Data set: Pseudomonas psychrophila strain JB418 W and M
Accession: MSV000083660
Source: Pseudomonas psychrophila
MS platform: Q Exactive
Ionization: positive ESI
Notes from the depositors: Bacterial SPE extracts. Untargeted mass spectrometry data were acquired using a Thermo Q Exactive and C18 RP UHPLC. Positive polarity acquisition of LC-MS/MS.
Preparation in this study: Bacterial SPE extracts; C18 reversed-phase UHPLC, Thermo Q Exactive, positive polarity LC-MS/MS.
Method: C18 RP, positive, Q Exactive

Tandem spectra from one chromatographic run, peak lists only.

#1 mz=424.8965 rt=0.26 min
mz,intensity
90.977,100
220.935,62
288.922,27
220.913,4

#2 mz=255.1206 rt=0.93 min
mz,intensity
255.120,100
84.960,24
125.021,13
100.871,6
154.201,6
238.044,6
195.113,6
102.970,5
180.024,5
110.071,5
193.237,5
86.087,5
56.063,5

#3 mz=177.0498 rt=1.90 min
mz,intensity
177.050,100
128.951,22
146.961,11
135.945,10
165.050,8
62.982,8
153.957,7
91.866,7
149.020,6
87.011,5
62.990,5

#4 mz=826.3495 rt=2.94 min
mz,intensity
110.071,100
290.161,13
207.088,11
179.093,8
308.172,8
377.195,6
143.118,4
86.097,4
342.156,4

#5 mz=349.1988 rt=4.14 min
mz,intensity
349.199,100
331.189,7
91.868,6
86.096,3
105.070,3

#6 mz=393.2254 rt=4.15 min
mz,intensity
393.227,100
375.215,12
201.124,8
120.082,7
267.227,5
89.085,4
54.976,4

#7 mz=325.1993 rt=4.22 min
mz,intensity
325.198,100
307.188,11
70.065,5
192.785,5
300.264,5
79.993,5
204.123,4
60.905,4
120.091,4

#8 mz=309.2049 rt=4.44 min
mz,intensity
309.204,100
291.194,12
81.070,12
93.070,12
137.060,11
249.148,11
273.188,10
57.071,8
232.871,8
95.049,8
97.064,7
205.122,6
69.070,6
251.006,6

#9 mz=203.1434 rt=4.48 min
mz,intensity
203.143,100
147.117,12
119.086,11
185.133,10
131.085,10
157.076,10
161.095,9
147.081,8
175.147,8
93.070,7
133.101,7
145.065,7
161.133,6
131.095,6
86.118,6
83.076,5
77.060,5
70.065,5

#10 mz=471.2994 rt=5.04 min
mz,intensity
255.127,100
273.138,53
237.114,16
453.290,7
435.279,7
56.965,5
256.132,4
397.181,4
163.811,4
112.895,3
129.904,3

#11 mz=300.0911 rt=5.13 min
mz,intensity
295.086,100
277.075,64
296.090,11
223.064,10
56.965,10
251.095,9
248.175,7
182.101,7
128.091,7

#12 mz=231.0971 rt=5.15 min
mz,intensity
231.097,100
175.112,9
173.132,9
133.102,8
189.164,8
203.179,8
131.086,7
78.062,7
187.043,7
86.947,6

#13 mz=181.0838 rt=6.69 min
mz,intensity
116.972,100
56.965,30
123.042,28
139.988,20
181.084,20
97.991,12
116.002,12
140.069,10
175.028,10
123.080,9
139.075,8
113.964,6
57.935,6
98.961,5
175.044,4

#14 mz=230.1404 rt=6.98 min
mz,intensity
230.140,100
148.087,16
124.087,8
128.156,7
219.015,7
84.960,7

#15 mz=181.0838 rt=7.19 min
mz,intensity
116.972,100
139.988,23
123.042,19
56.965,13
181.084,12
98.961,6
116.002,5
57.935,4
97.991,3
123.080,3
134.012,3

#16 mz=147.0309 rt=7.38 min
mz,intensity
124.015,100
123.964,35
142.025,11
64.928,7
147.031,5
97.008,5
105.954,4
122.019,4

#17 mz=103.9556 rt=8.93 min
mz,intensity
62.930,100
58.066,14
60.081,8
86.077,5

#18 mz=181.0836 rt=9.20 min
mz,intensity
116.972,100
139.988,25
123.041,17
181.084,7
57.935,7
113.964,6
68.067,6
